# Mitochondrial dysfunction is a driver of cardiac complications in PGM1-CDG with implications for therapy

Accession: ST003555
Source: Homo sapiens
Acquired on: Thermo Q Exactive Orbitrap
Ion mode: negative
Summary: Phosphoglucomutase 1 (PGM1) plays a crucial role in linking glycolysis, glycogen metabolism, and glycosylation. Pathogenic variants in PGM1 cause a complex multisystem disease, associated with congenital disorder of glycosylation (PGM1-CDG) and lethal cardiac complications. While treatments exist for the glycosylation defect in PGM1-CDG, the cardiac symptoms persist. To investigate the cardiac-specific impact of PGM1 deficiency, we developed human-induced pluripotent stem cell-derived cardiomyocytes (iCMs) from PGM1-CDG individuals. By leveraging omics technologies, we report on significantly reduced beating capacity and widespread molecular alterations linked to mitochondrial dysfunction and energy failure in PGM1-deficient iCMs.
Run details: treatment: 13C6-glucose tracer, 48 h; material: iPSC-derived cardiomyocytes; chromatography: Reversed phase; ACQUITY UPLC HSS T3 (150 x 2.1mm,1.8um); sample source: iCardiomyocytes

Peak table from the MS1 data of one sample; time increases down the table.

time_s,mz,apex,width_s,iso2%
1544,379.223,4.6e5,15,-
1544,328.285,1.2e7,14,2
1544,73.030,3.5e6,5,-
1544,302.197,1.9e6,16,-
1544,338.196,8.1e5,21,-
1545,201.150,1.5e6,11,-
1546,196.171,1.3e6,14,-
1546,193.123,6.5e5,14,-
1548,327.228,2.2e6,17,-
1548,223.020,1.7e6,193,-
1548,267.207,7.6e5,32,-
1548,240.124,6.3e5,25,-
1550,371.254,2.9e6,14,-
1550,262.144,6.5e5,13,-
1552,312.217,2.8e6,21,-
1552,298.165,1.4e6,13,-
1552,242.176,1.5e7,14,-
1553,252.197,1.9e6,22,-
1553,292.155,1.6e6,11,-
1553,265.200,6.4e5,20,-
1554,73.030,3.4e6,24,-
1554,359.254,2.4e6,16,-
1554,300.217,1.6e6,20,-
1554,240.124,5.7e5,25,-
1554,357.238,1.5e6,33,-
1554,354.191,1.2e6,17,-
1554,223.083,7.0e5,58,-
1554,335.210,4.9e5,12,-
1554,248.165,4.6e5,18,-
1555,264.197,3.4e6,21,-
1555,251.213,1.6e6,22,-
1555,298.274,1.2e6,28,-
1555,155.108,5.6e5,16,-
1555,445.187,5.1e5,8,-
1555,308.186,1.4e6,18,-
1555,325.201,1.2e6,14,-
1555,526.386,5.6e5,14,-
1557,102.056,2.9e6,15,-
1557,223.028,5.5e5,13,-
1558,310.202,1.1e7,13,-
1558,329.244,3.4e6,14,-
1558,239.059,2.1e6,13,-
1558,228.160,7.2e6,17,-
1558,192.139,3.7e6,20,-
1558,316.212,1.6e6,21,-
1558,327.264,8.1e5,12,-
1558,240.197,7.0e5,16,-
1559,415.317,7.7e5,26,-
1559,293.223,6.8e5,16,-
1561,281.223,4.2e6,18,-
1562,561.403,7.1e5,17,-
1563,334.249,6.8e6,13,-
1563,292.191,3.3e6,13,-
1563,335.233,1.1e6,36,-
1563,401.338,1.0e6,18,-
1563,226.170,4.9e5,9,-
1563,366.301,5.5e5,14,-
1564,281.187,5.4e5,30,-
1565,208.134,6.3e6,21,-
1565,299.186,1.3e6,13,-
1565,387.276,7.8e5,11,-
1565,226.172,7.2e5,13,-
1565,293.195,5.8e5,12,-
1565,181.123,1.0e6,23,-
1565,243.160,8.4e5,12,-
1566,116.929,9.6e6,192,-
1567,155.071,1.3e6,259,-
1567,354.228,6.5e6,16,-
1567,322.202,9.4e5,16,-
1567,187.134,8.9e5,14,-
1567,299.197,5.3e5,14,-
1568,144.103,5.7e5,243,-
1569,241.156,7.8e5,24,-
1570,372.202,6.9e5,26,-
1570,393.348,8.3e5,13,-
1570,221.166,5.0e5,15,-
1571,328.212,4.7e6,25,-
1571,283.103,2.9e6,86,-
1571,345.275,1.7e6,22,-
1571,224.075,6.4e5,17,-
1571,352.248,5.7e5,13,-
1572,368.316,9.1e5,13,-
1573,365.244,2.7e6,13,-
1573,395.255,1.0e6,12,-
1573,285.254,5.4e5,24,-
1574,303.228,6.8e5,14,-
1574,493.365,6.1e5,14,-
1574,382.223,4.6e5,68,-
1575,266.212,6.0e6,14,-
1575,87.009,4.9e6,345,-
1575,140.108,2.6e6,14,-
1575,256.192,2.2e6,26,-
1575,194.155,1.1e6,15,-
1575,100.077,1.0e6,53,-
1575,355.223,9.7e5,30,-
1575,302.189,5.6e5,14,-
1576,326.233,1.4e7,14,2
1576,142.124,5.3e6,12,-
1576,296.132,1.2e6,16,-
1576,324.178,1.0e6,10,-
